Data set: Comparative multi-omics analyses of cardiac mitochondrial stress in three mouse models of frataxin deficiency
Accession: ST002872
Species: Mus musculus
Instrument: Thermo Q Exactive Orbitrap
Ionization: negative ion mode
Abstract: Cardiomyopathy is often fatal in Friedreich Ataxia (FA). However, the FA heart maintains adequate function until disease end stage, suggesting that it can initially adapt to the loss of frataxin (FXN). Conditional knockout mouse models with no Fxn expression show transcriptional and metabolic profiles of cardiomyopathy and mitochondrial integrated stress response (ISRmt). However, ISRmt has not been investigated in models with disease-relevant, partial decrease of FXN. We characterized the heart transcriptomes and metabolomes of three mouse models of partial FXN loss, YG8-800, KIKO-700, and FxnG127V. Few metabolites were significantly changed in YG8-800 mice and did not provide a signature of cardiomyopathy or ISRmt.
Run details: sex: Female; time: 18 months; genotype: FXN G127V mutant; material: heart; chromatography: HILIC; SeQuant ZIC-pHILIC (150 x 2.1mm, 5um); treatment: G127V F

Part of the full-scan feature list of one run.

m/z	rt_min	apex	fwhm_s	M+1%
199.061	0.15	1.9e4	22	-
119.025	0.15	1.7e4	13	-
162.077	0.15	1.5e4	18	-
277.144	0.17	1.9e4	22	-
189.040	0.17	1.5e4	11	-
125.900	0.20	3.1e4	15	-
151.021	0.20	1.7e4	66	-
74.962	0.20	1.4e4	8	-
117.075	0.24	1.5e4	14	-
128.018	0.24	1.4e4	12	-
205.071	0.26	1.3e4	14	-
129.067	0.26	1.3e4	7	-
138.067	0.29	1.7e4	69	-
140.018	0.31	1.5e4	15	-
95.014	0.31	1.4e4	13	-
112.988	0.33	2.7e4	17	-
393.092	0.33	1.5e4	32	-
179.902	0.33	1.4e4	16	-
187.051	0.33	1.3e4	9	-
159.056	0.33	1.3e4	13	-
82.030	0.35	1.7e4	103	-
173.057	0.37	1.4e4	30	-
179.071	0.37	1.2e4	8	-
316.921	0.39	1.5e4	29	-
84.009	0.39	1.2e4	22	-
125.900	0.42	3.1e4	12	-
169.014	0.42	1.4e4	17	-
201.040	0.42	1.4e4	16	-
162.982	0.42	1.3e4	25	-
137.044	0.44	1.7e4	17	-
146.036	0.44	1.5e4	34	-
89.027	0.44	1.4e4	26	-
195.066	0.44	1.2e4	17	-
112.987	0.46	2.3e4	17	-
162.940	0.46	1.5e4	36	-
145.025	0.46	1.4e4	25	-
141.038	0.46	1.4e4	12	-
151.008	0.48	1.6e4	14	-
189.019	0.48	1.5e4	10	-
189.040	0.48	1.5e4	12	-
76.012	0.48	1.5e4	12	-
209.045	0.48	1.4e4	20	-
112.023	0.50	3.3e4	32	-
224.056	0.50	1.6e4	28	-
88.012	0.50	1.3e4	13	-
156.049	0.53	1.5e4	28	-
125.900	0.55	2.6e4	16	-
187.015	0.55	1.7e4	71	-
154.993	0.55	1.5e4	17	-
107.008	0.55	1.3e4	28	-
112.048	0.57	2.2e4	12	-
218.046	0.57	1.8e4	8	-
177.048	0.57	1.8e4	7	-
193.014	0.57	1.6e4	9	-
183.030	0.57	1.3e4	50	-
128.040	0.59	2.5e4	37	-
303.037	0.59	1.7e4	41	-
117.075	0.59	1.6e4	22	-
174.019	0.59	1.4e4	32	-
199.097	0.61	1.4e4	47	-
242.896	0.64	1.3e4	12	-
234.098	0.64	1.3e4	17	-
289.902	0.66	1.9e4	79	-
346.055	0.68	1.6e4	13	-
177.048	0.70	1.8e4	16	-
106.041	0.70	1.5e4	106	-
128.018	0.70	1.4e4	18	-
149.977	0.72	2.2e4	24	-
91.028	0.72	1.7e4	24	-
277.144	0.72	1.5e4	7	-
155.082	0.72	1.4e4	22	-
109.000	0.75	4.6e4	32	-
210.077	0.75	1.5e4	24	-
122.036	0.75	1.5e4	78	-
173.118	0.75	1.4e4	34	-
112.023	0.77	2.6e4	7	-
112.987	0.79	2.5e4	24	-
209.045	0.83	1.5e4	65	-
127.034	0.83	1.3e4	13	-
109.000	0.85	4.8e4	42	-
128.030	0.85	2.5e4	53	-
74.962	0.85	1.4e4	17	-
122.061	0.85	1.4e4	12	-
228.051	0.85	1.3e4	7	-
151.008	0.88	1.9e4	28	-
159.102	0.88	1.6e4	36	-
106.981	0.88	1.3e4	44	-
119.025	0.90	1.9e4	26	-
148.999	0.90	1.4e4	41	-
427.053	0.90	1.3e4	24	-
231.051	0.90	1.3e4	9	-
112.047	0.92	2.9e4	139	-
128.040	0.92	2.3e4	56	-
162.982	0.92	1.6e4	75	-
193.025	0.92	1.4e4	32	-
121.041	0.94	4.2e4	42	-
169.014	0.94	1.3e4	18	-
112.023	0.96	3.9e4	9	-
231.087	0.96	1.6e4	40	-
189.019	0.96	1.3e4	17	-
205.062	0.96	1.3e4	12	-
204.041	0.99	1.3e4	17	-
154.037	0.99	1.3e4	21	-
128.031	1.01	2.1e4	15	-
128.018	1.01	1.5e4	53	-
141.019	1.03	5.6e4	22	-
112.023	1.03	3.0e4	9	-
125.900	1.03	2.5e4	16	-
112.048	1.03	2.2e4	24	-
237.098	1.03	1.5e4	20	-
149.989	1.05	9.1e4	71	-
112.988	1.05	3.0e4	17	-
151.008	1.05	1.7e4	16	-
170.010	1.05	1.6e4	78	-
135.003	1.05	1.4e4	9	-
137.010	1.05	1.4e4	26	-
107.008	1.05	1.3e4	12	-
132.868	1.05	1.3e4	11	-
177.048	1.08	2.3e4	33	-
160.999	1.08	1.8e4	46	-
119.025	1.08	1.7e4	19	-
121.031	1.08	1.7e4	38	-
193.014	1.08	1.5e4	70	-
225.040	1.08	1.3e4	20	-
145.999	1.10	1.7e4	29	-
195.077	1.10	1.5e4	48	-
262.883	1.10	1.5e4	65	-
153.038	1.10	1.4e4	15	-
119.039	1.10	1.3e4	34	-
239.067	1.12	1.5e4	7	-
177.092	1.12	1.5e4	12	-
277.144	1.12	1.4e4	24	-
187.051	1.12	1.4e4	16	-
132.057	1.12	1.3e4	7	-
219.041	1.12	1.2e4	9	-
91.029	1.16	1.3e4	24	-
393.092	1.19	1.4e4	17	-
112.987	1.21	2.5e4	56	-
125.900	1.21	2.4e4	13	-
166.062	1.21	1.7e4	54	-
235.046	1.21	1.4e4	45	-
110.044	1.21	1.4e4	25	-
201.040	1.21	1.3e4	5	-
171.077	1.21	1.3e4	13	-
427.053	1.23	1.4e4	23	-
83.014	1.23	1.3e4	36	-
113.027	1.25	1.6e4	37	-
166.993	1.30	1.6e4	20	-
137.044	1.30	1.4e4	37	-
155.002	1.32	1.5e5	252	-
205.062	1.32	1.3e4	8	-
125.900	1.34	2.8e4	17	-
225.040	1.34	1.7e4	33	-
160.025	1.34	1.5e4	57	-
173.057	1.34	1.3e4	29	-
109.001	1.36	4.3e4	48	-
183.077	1.36	1.6e4	32	-
199.097	1.36	1.5e4	50	-
183.066	1.36	1.5e4	36	-
431.047	1.36	1.4e4	20	-
178.998	1.36	1.4e4	15	-
146.036	1.36	1.3e4	20	-
132.057	1.36	1.3e4	19	-
205.071	1.36	1.3e4	19	-
119.025	1.38	1.8e4	19	-
108.997	1.38	1.5e4	40	-
151.021	1.41	1.5e4	22	-
239.067	1.41	1.4e4	29	-
132.900	1.41	1.3e4	28	-
121.041	1.43	4.1e4	19	-
177.048	1.43	2.1e4	34	-
152.883	1.43	1.8e4	45	-
167.071	1.43	1.3e4	19	-
112.988	1.45	3.2e4	59	-
112.023	1.45	2.7e4	25	-
74.962	1.45	1.7e4	42	-
199.134	1.45	1.5e4	104	-
155.082	1.45	1.3e4	13	-
115.023	1.47	1.6e4	45	-
96.987	1.47	1.2e4	29	-
119.976	1.49	1.8e4	26	-
146.013	1.49	1.7e4	17	-
249.061	1.49	1.3e4	17	-
174.019	1.49	1.2e4	48	-
149.945	1.52	3.0e4	41	-
159.102	1.52	1.7e4	40	-
208.054	1.52	1.3e4	16	-
232.046	1.54	1.6e4	48	-
138.067	1.54	1.3e4	25	-
112.023	1.56	2.4e4	16	-
151.008	1.56	1.8e4	38	-
205.035	1.56	1.3e4	46	-
109.009	1.58	1.9e4	16	-
171.077	1.58	1.4e4	15	-
139.938	1.58	1.4e4	22	-
119.025	1.60	1.7e4	8	-
119.030	1.60	1.3e4	25	-
194.082	1.63	1.2e4	15	-
156.965	1.65	1.8e4	33	-
164.046	1.65	1.3e4	21	-
